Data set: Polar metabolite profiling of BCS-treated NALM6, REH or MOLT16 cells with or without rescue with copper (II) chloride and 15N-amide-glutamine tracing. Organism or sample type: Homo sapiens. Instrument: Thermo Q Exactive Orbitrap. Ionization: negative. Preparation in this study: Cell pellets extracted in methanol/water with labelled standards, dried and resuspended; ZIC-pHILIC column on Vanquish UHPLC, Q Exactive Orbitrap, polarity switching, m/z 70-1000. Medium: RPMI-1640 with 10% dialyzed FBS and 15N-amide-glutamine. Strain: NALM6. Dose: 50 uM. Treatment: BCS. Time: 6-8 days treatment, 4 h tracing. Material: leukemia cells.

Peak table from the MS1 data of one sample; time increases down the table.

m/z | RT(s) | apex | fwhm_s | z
278.984 | 573 | 1.6e5 | 4 | -
229.987 | 574 | 1.8e6 | 4 | -
211.003 | 574 | 9.7e5 | 9 | -
332.063 | 574 | 7.6e5 | 6 | -
154.016 | 574 | 6.6e5 | 47 | -
131.048 | 574 | 4.3e5 | 4 | -
229.959 | 574 | 3.3e5 | 4 | -
228.013 | 574 | 2.4e5 | 4 | -
330.047 | 574 | 2.2e5 | 4 | -
331.031 | 574 | 1.8e5 | 4 | -
395.176 | 574 | 1.7e5 | 7 | -
231.990 | 574 | 1.7e5 | 4 | -
411.964 | 574 | 1.6e5 | 4 | -
321.047 | 576 | 1.5e6 | 16 | -
369.057 | 576 | 1.4e6 | 10 | -
96.970 | 576 | 1.0e6 | 4 | -
89.025 | 576 | 9.9e5 | 4 | -
265.020 | 576 | 7.1e5 | 4 | -
407.013 | 576 | 4.3e5 | 10 | -
238.979 | 576 | 3.6e5 | 6 | -
387.068 | 576 | 3.1e5 | 12 | -
309.047 | 576 | 2.5e5 | 4 | -
460.079 | 576 | 2.3e5 | 10 | -
102.057 | 577 | 2.6e6 | 6 | -
201.022 | 577 | 2.6e6 | 4 | -
75.009 | 577 | 1.9e6 | 6 | -
259.984 | 577 | 1.9e6 | 3 | -
131.036 | 577 | 8.9e5 | 6 | -
276.988 | 577 | 5.3e5 | 6 | 1
135.058 | 577 | 5.3e5 | 7 | -
313.037 | 577 | 2.3e5 | 3 | -
261.981 | 577 | 1.7e5 | 7 | -
534.124 | 579 | 1.6e6 | 6 | 1
392.065 | 579 | 6.7e5 | 9 | -
247.047 | 579 | 6.7e5 | 9 | -
344.061 | 579 | 6.1e5 | 6 | -
349.059 | 579 | 5.9e5 | 7 | 1
408.060 | 579 | 5.3e5 | 7 | -
332.076 | 579 | 5.1e5 | 10 | -
550.119 | 579 | 4.9e5 | 5 | 1
389.035 | 579 | 3.3e5 | 10 | -
361.048 | 579 | 3.0e5 | 4 | -
242.177 | 579 | 2.3e5 | 4 | -
327.034 | 579 | 2.2e5 | 9 | -
319.079 | 579 | 2.1e5 | 8 | -
275.014 | 579 | 2.1e5 | 8 | -
324.066 | 579 | 2.1e5 | 9 | 1
407.063 | 579 | 1.6e5 | 9 | -
390.082 | 580 | 5.2e5 | 9 | 1
394.993 | 580 | 3.7e5 | 13 | -
394.945 | 580 | 2.2e5 | 9 | -
426.071 | 580 | 1.9e5 | 10 | -
315.082 | 580 | 1.7e5 | 9 | -
136.042 | 580 | 2.8e5 | 13 | -
362.994 | 580 | 2.0e5 | 16 | -
226.019 | 580 | 1.8e5 | 4 | -
332.063 | 581 | 2.7e6 | 6 | 1
490.086 | 581 | 1.3e6 | 4 | 1
245.972 | 581 | 1.0e6 | 6 | -
317.052 | 581 | 6.8e5 | 6 | -
330.047 | 581 | 6.6e5 | 5 | -
410.961 | 581 | 6.4e5 | 4 | -
394.939 | 581 | 3.5e5 | 10 | -
331.033 | 581 | 2.2e5 | 6 | -
409.008 | 581 | 1.9e5 | 8 | -
625.951 | 581 | 1.6e5 | 7 | -
88.988 | 582 | 1.3e6 | 6 | -
339.057 | 582 | 1.2e6 | 4 | 1
104.036 | 582 | 1.2e6 | 6 | -
337.042 | 582 | 1.2e6 | 5 | 1
76.970 | 582 | 1.0e6 | 6 | -
106.997 | 582 | 9.8e5 | 6 | -
265.020 | 582 | 8.5e5 | 4 | -
383.047 | 582 | 7.4e5 | 5 | -
103.004 | 582 | 7.3e5 | 6 | -
95.980 | 582 | 7.1e5 | 6 | -
133.016 | 582 | 5.9e5 | 6 | -
355.053 | 582 | 3.2e5 | 6 | -
394.064 | 582 | 2.7e5 | 4 | -
144.032 | 582 | 2.5e5 | 6 | -
112.006 | 582 | 2.3e5 | 6 | -
211.003 | 582 | 2.2e5 | 6 | -
72.993 | 582 | 2.1e5 | 7 | -
322.078 | 582 | 2.1e5 | 7 | -
370.060 | 582 | 2.1e5 | 7 | -
166.016 | 582 | 2.1e5 | 7 | -
115.042 | 582 | 2.0e5 | 7 | -
341.073 | 582 | 1.9e5 | 13 | -
214.050 | 583 | 2.7e6 | 6 | -
163.026 | 583 | 2.7e6 | 6 | -
229.977 | 583 | 2.4e6 | 4 | 1
323.063 | 583 | 2.3e6 | 4 | -
174.964 | 583 | 2.3e6 | 6 | -
105.020 | 583 | 2.2e6 | 6 | -
175.020 | 583 | 2.2e6 | 4 | -
119.037 | 583 | 2.0e6 | 7 | -
96.970 | 583 | 1.9e6 | 7 | -
435.079 | 583 | 1.6e6 | 3 | 1
309.019 | 583 | 1.6e6 | 3 | 1
124.000 | 583 | 1.6e6 | 16 | -
361.023 | 583 | 1.5e6 | 3 | 1
349.042 | 583 | 1.5e6 | 4 | -
244.060 | 583 | 1.4e6 | 7 | -
213.983 | 583 | 1.4e6 | 21 | -
190.037 | 583 | 1.4e6 | 9 | -
409.044 | 583 | 1.3e6 | 6 | 1
278.999 | 583 | 1.3e6 | 6 | -
161.011 | 583 | 1.1e6 | 6 | -
117.021 | 583 | 1.1e6 | 9 | -
152.061 | 583 | 1.1e6 | 12 | -
317.033 | 583 | 1.1e6 | 7 | -
363.038 | 583 | 1.1e6 | 6 | 1
347.043 | 583 | 1.1e6 | 7 | 1
392.053 | 583 | 1.0e6 | 9 | -
390.037 | 583 | 9.7e5 | 3 | -
168.029 | 583 | 9.6e5 | 10 | -
409.100 | 583 | 9.5e5 | 8 | -
396.998 | 583 | 8.7e5 | 6 | 1
175.086 | 583 | 8.7e5 | 10 | -
489.070 | 583 | 8.3e5 | 3 | -
130.016 | 583 | 7.9e5 | 7 | -
319.048 | 583 | 7.8e5 | 7 | 1
128.001 | 583 | 7.8e5 | 6 | -
461.075 | 583 | 7.6e5 | 4 | -
397.964 | 583 | 7.5e5 | 10 | -
390.050 | 583 | 7.3e5 | 7 | 1
272.090 | 583 | 6.8e5 | 9 | -
374.054 | 583 | 6.1e5 | 3 | -
573.031 | 583 | 5.6e5 | 9 | 1
189.005 | 583 | 5.6e5 | 4 | -
185.988 | 583 | 5.5e5 | 4 | -
320.063 | 583 | 5.4e5 | 3 | -
334.077 | 583 | 5.3e5 | 9 | -
207.016 | 583 | 5.2e5 | 7 | -
238.979 | 583 | 5.0e5 | 6 | -
275.042 | 583 | 4.8e5 | 4 | -
206.031 | 583 | 4.7e5 | 6 | -
366.068 | 583 | 4.5e5 | 10 | -
287.041 | 583 | 4.4e5 | 9 | -
165.021 | 583 | 4.1e5 | 7 | -
408.047 | 583 | 3.9e5 | 4 | -
360.027 | 583 | 3.8e5 | 4 | -
160.027 | 583 | 3.7e5 | 7 | -
365.054 | 583 | 3.7e5 | 7 | -
382.063 | 583 | 3.7e5 | 10 | -
261.062 | 583 | 3.7e5 | 8 | -
427.055 | 583 | 3.4e5 | 9 | -
265.057 | 583 | 3.4e5 | 10 | -
295.885 | 583 | 3.4e5 | 3 | -
362.042 | 583 | 3.4e5 | 4 | -
477.070 | 583 | 3.3e5 | 7 | -
98.025 | 583 | 3.3e5 | 6 | -
329.113 | 583 | 3.3e5 | 8 | -
358.092 | 583 | 3.2e5 | 9 | -
208.047 | 583 | 3.2e5 | 7 | -
102.020 | 583 | 3.1e5 | 6 | -
251.042 | 583 | 3.1e5 | 6 | -
278.002 | 583 | 3.1e5 | 4 | -
197.008 | 583 | 3.1e5 | 4 | -
245.031 | 583 | 3.0e5 | 10 | -
86.025 | 583 | 2.7e5 | 6 | -
405.068 | 583 | 2.7e5 | 9 | -
407.028 | 583 | 2.7e5 | 6 | -
345.028 | 583 | 2.7e5 | 7 | -
507.081 | 583 | 2.7e5 | 8 | -
488.073 | 583 | 2.6e5 | 6 | -
535.028 | 583 | 2.6e5 | 10 | -
335.017 | 583 | 2.5e5 | 10 | -
346.047 | 583 | 2.5e5 | 8 | -
353.009 | 583 | 2.5e5 | 4 | -
273.007 | 583 | 2.5e5 | 4 | -
302.052 | 583 | 2.5e5 | 10 | -
293.052 | 583 | 2.5e5 | 9 | -
293.177 | 583 | 2.4e5 | 9 | -
316.036 | 583 | 2.3e5 | 7 | -
379.033 | 583 | 2.3e5 | 4 | -
262.057 | 583 | 2.3e5 | 8 | -
142.016 | 583 | 2.3e5 | 12 | -
200.999 | 583 | 2.3e5 | 9 | -
303.054 | 583 | 2.3e5 | 4 | -
297.883 | 583 | 2.3e5 | 3 | -
234.992 | 583 | 2.3e5 | 9 | -
259.046 | 583 | 2.2e5 | 9 | -
372.038 | 583 | 2.2e5 | 5 | -
100.012 | 583 | 2.2e5 | 6 | -
263.041 | 583 | 2.1e5 | 4 | -
229.036 | 583 | 2.1e5 | 7 | -
367.071 | 583 | 2.0e5 | 4 | -
401.058 | 583 | 2.0e5 | 7 | -
351.039 | 583 | 2.0e5 | 3 | -
348.063 | 583 | 2.0e5 | 4 | -
233.031 | 583 | 2.0e5 | 6 | -
333.028 | 583 | 1.9e5 | 9 | -
377.017 | 583 | 1.9e5 | 4 | -
335.063 | 583 | 1.9e5 | 9 | -
276.073 | 583 | 1.9e5 | 4 | -
353.053 | 583 | 1.9e5 | 4 | -
449.076 | 583 | 1.9e5 | 7 | -
402.049 | 583 | 1.8e5 | 9 | -
289.038 | 583 | 1.8e5 | 3 | -
313.038 | 583 | 1.7e5 | 3 | -
351.094 | 583 | 1.7e5 | 9 | -
185.113 | 583 | 1.6e5 | 10 | -
273.026 | 583 | 1.6e5 | 6 | -
453.015 | 583 | 1.6e5 | 3 | -
257.031 | 583 | 1.5e5 | 6 | -
232.047 | 583 | 1.5e5 | 4 | -
80.965 | 585 | 1.5e6 | 6 | -
350.976 | 585 | 8.3e5 | 8 | -
88.004 | 585 | 4.5e5 | 6 | -
122.993 | 585 | 4.2e5 | 7 | -
83.025 | 585 | 2.0e5 | 6 | -
96.009 | 585 | 1.7e5 | 6 | -
349.981 | 585 | 1.7e5 | 3 | -
359.043 | 587 | 2.7e6 | 4 | 1
277.057 | 587 | 2.6e6 | 4 | -
182.060 | 587 | 1.6e6 | 10 | -
374.042 | 587 | 1.3e6 | 4 | -
323.062 | 587 | 1.3e6 | 4 | -
305.052 | 587 | 1.2e6 | 4 | -
261.073 | 587 | 1.0e6 | 4 | -
358.047 | 587 | 6.6e5 | 4 | -
272.089 | 587 | 4.8e5 | 4 | -
309.019 | 587 | 4.5e5 | 4 | -
334.077 | 587 | 3.1e5 | 7 | -
247.046 | 587 | 3.0e5 | 4 | -
374.054 | 587 | 2.9e5 | 4 | -
175.013 | 587 | 2.8e5 | 4 | -
366.068 | 587 | 2.7e5 | 4 | -
317.033 | 587 | 2.5e5 | 4 | -
489.073 | 587 | 2.1e5 | 13 | -
293.052 | 587 | 1.7e5 | 4 | -
350.976 | 590 | 4.8e5 | 3 | -
201.983 | 590 | 3.1e5 | 6 | -
251.025 | 590 | 2.9e5 | 3 | -
261.967 | 590 | 2.2e5 | 3 | -
323.063 | 592 | 1.2e6 | 8 | -
155.001 | 592 | 9.5e5 | 6 | -
272.089 | 592 | 4.0e5 | 7 | -
261.062 | 592 | 3.3e5 | 11 | -
278.060 | 592 | 2.8e5 | 3 | -
525.038 | 592 | 2.8e5 | 14 | 1
369.021 | 592 | 2.8e5 | 6 | -
569.013 | 592 | 2.4e5 | 6 | 1
503.087 | 592 | 2.1e5 | 3 | -
686.122 | 592 | 1.8e5 | 10 | 1
300.049 | 592 | 1.6e5 | 11 | -
262.077 | 592 | 1.6e5 | 4 | -
251.025 | 593 | 1.4e6 | 7 | -
175.018 | 593 | 1.1e6 | 6 | -
220.148 | 593 | 6.4e5 | 6 | -
244.060 | 593 | 6.3e5 | 7 | -
265.021 | 593 | 2.2e5 | 7 | -
374.042 | 594 | 1.3e6 | 6 | -
361.023 | 594 | 7.0e5 | 7 | -
369.057 | 594 | 3.0e5 | 6 | 1
337.042 | 594 | 2.9e5 | 6 | -
390.049 | 594 | 2.7e5 | 8 | -
332.076 | 594 | 2.5e5 | 9 | -
495.081 | 594 | 2.4e5 | 20 | -
360.026 | 594 | 1.8e5 | 13 | -
105.020 | 595 | 1.9e6 | 7 | -
89.025 | 595 | 1.6e6 | 6 | -
436.082 | 595 | 1.3e6 | 9 | -
96.970 | 595 | 1.2e6 | 7 | -
137.042 | 595 | 1.1e6 | 12 | -
119.037 | 595 | 1.0e6 | 10 | -
168.014 | 595 | 8.8e5 | 42 | -
88.988 | 595 | 8.6e5 | 9 | -
676.073 | 595 | 8.3e5 | 6 | -
132.032 | 595 | 6.3e5 | 13 | -
255.234 | 595 | 5.5e5 | 10 | -
175.015 | 595 | 5.4e5 | 7 | -
175.037 | 595 | 5.1e5 | 19 | -
307.989 | 595 | 4.5e5 | 6 | -
126.021 | 595 | 4.5e5 | 10 | -
114.021 | 595 | 4.4e5 | 9 | -
678.073 | 595 | 3.9e5 | 6 | 1
355.025 | 595 | 3.0e5 | 9 | -
118.053 | 595 | 2.8e5 | 7 | -
198.987 | 595 | 2.4e5 | 7 | -
136.042 | 595 | 2.3e5 | 10 | -
175.039 | 595 | 2.3e5 | 16 | -
475.067 | 595 | 2.3e5 | 6 | -
362.053 | 595 | 2.0e5 | 7 | -
338.074 | 595 | 1.8e5 | 11 | -
226.084 | 595 | 1.8e5 | 7 | -
354.073 | 595 | 1.7e5 | 10 | -
568.975 | 595 | 1.6e5 | 6 | -
473.081 | 595 | 1.6e5 | 7 | -
78.959 | 596 | 1.8e6 | 6 | -
218.031 | 596 | 1.2e6 | 9 | -
175.019 | 596 | 1.1e6 | 9 | -
207.016 | 596 | 7.5e5 | 9 | -
71.014 | 596 | 7.1e5 | 9 | -
192.989 | 596 | 5.5e5 | 9 | -
121.031 | 596 | 5.4e5 | 34 | -
76.970 | 596 | 4.3e5 | 6 | -
91.022 | 596 | 3.5e5 | 6 | -
248.984 | 596 | 3.3e5 | 6 | -
152.037 | 596 | 2.9e5 | 23 | -
102.020 | 596 | 2.7e5 | 7 | -
217.036 | 596 | 2.4e5 | 16 | -
133.016 | 596 | 2.3e5 | 6 | -
199.026 | 596 | 2.3e5 | 10 | -
401.991 | 596 | 2.0e5 | 6 | -
197.058 | 596 | 1.9e5 | 6 | -
119.000 | 596 | 1.9e5 | 6 | -
351.006 | 596 | 1.7e5 | 11 | -
96.978 | 596 | 1.6e5 | 6 | -
153.032 | 596 | 1.5e5 | 6 | -
307.065 | 597 | 1.7e6 | 10 | 1
393.049 | 597 | 1.6e6 | 9 | -
320.063 | 597 | 1.3e6 | 10 | 1
566.980 | 597 | 1.2e6 | 6 | 1
306.057 | 597 | 8.2e5 | 10 | -
407.028 | 597 | 7.3e5 | 13 | 1
345.058 | 597 | 5.9e5 | 9 | -
291.084 | 597 | 5.7e5 | 8 | -
371.020 | 597 | 5.0e5 | 8 | -
377.017 | 597 | 4.4e5 | 5 | -
515.035 | 597 | 4.4e5 | 7 | 1
335.063 | 597 | 4.3e5 | 11 | -
335.044 | 597 | 4.1e5 | 8 | -
379.032 | 597 | 4.0e5 | 7 | -
409.099 | 597 | 3.8e5 | 22 | 1
365.003 | 597 | 3.7e5 | 12 | -
477.070 | 597 | 3.6e5 | 9 | -
677.068 | 597 | 3.4e5 | 9 | -
697.052 | 597 | 3.0e5 | 9 | -
537.017 | 597 | 2.9e5 | 13 | -
259.057 | 597 | 2.3e5 | 8 | -
283.265 | 597 | 2.3e5 | 10 | -
406.044 | 597 | 2.2e5 | 10 | -
336.071 | 597 | 2.1e5 | 7 | -
370.024 | 597 | 2.1e5 | 8 | -
503.017 | 597 | 2.0e5 | 9 | -
437.084 | 597 | 2.0e5 | 11 | -
431.077 | 597 | 1.9e5 | 9 | 1
362.042 | 597 | 1.8e5 | 9 | -
402.987 | 597 | 1.7e5 | 7 | -
386.980 | 597 | 1.7e5 | 9 | -
683.055 | 597 | 1.6e5 | 9 | -
275.041 | 598 | 1.1e6 | 13 | 1
85.030 | 598 | 1.0e6 | 9 | -
319.031 | 598 | 7.6e5 | 13 | 1
83.014 | 598 | 7.4e5 | 9 | -
175.019 | 598 | 6.3e5 | 6 | -
392.052 | 598 | 5.6e5 | 6 | -
130.016 | 598 | 5.0e5 | 9 | -
72.993 | 598 | 4.7e5 | 7 | -
152.997 | 598 | 4.4e5 | 16 | -
276.988 | 598 | 3.3e5 | 6 | -
408.060 | 598 | 3.1e5 | 9 | -
709.030 | 598 | 2.8e5 | 9 | -
251.526 | 598 | 2.7e5 | 6 | -
242.177 | 598 | 2.7e5 | 8 | -
557.030 | 598 | 2.6e5 | 9 | -
263.041 | 598 | 2.5e5 | 9 | -
189.053 | 598 | 2.3e5 | 12 | -
73.030 | 598 | 2.1e5 | 7 | -
166.056 | 598 | 2.0e5 | 15 | -
108.005 | 598 | 1.9e5 | 22 | -
424.055 | 598 | 1.9e5 | 3 | -
229.013 | 598 | 1.9e5 | 12 | -
219.176 | 598 | 1.9e5 | 19 | -
151.995 | 598 | 1.7e5 | 21 | -
517.072 | 598 | 1.7e5 | 8 | -
232.047 | 598 | 1.7e5 | 7 | -
112.006 | 598 | 1.6e5 | 7 | -
155.037 | 598 | 1.6e5 | 9 | -
213.079 | 598 | 1.5e5 | 15 | -
341.026 | 602 | 1.6e5 | 11 | -
339.049 | 603 | 3.5e5 | 7 | -
529.086 | 603 | 1.6e5 | 6 | -
323.016 | 603 | 1.6e5 | 6 | -
385.016 | 604 | 6.0e5 | 10 | -
274.057 | 604 | 4.6e5 | 22 | -
395.028 | 604 | 4.1e5 | 21 | -
369.057 | 604 | 3.9e5 | 4 | -
382.081 | 604 | 3.5e5 | 10 | -
486.056 | 604 | 3.1e5 | 6 | -
244.060 | 604 | 3.0e5 | 3 | -
293.176 | 604 | 2.9e5 | 4 | -
199.171 | 604 | 2.4e5 | 18 | -
122.026 | 604 | 2.3e5 | 9 | -
394.032 | 604 | 2.0e5 | 7 | -
313.045 | 604 | 1.9e5 | 15 | -
138.021 | 605 | 2.0e6 | 31 | -
190.037 | 605 | 9.8e5 | 7 | -
71.014 | 605 | 9.6e5 | 4 | -
201.983 | 605 | 8.8e5 | 6 | -
229.977 | 605 | 8.1e5 | 3 | -
88.988 | 605 | 5.8e5 | 7 | -
161.011 | 605 | 5.0e5 | 6 | -
106.997 | 605 | 3.9e5 | 6 | -
72.993 | 605 | 3.3e5 | 6 | -
213.003 | 605 | 2.9e5 | 7 | -
251.025 | 605 | 2.9e5 | 5 | -
86.025 | 605 | 2.6e5 | 6 | -
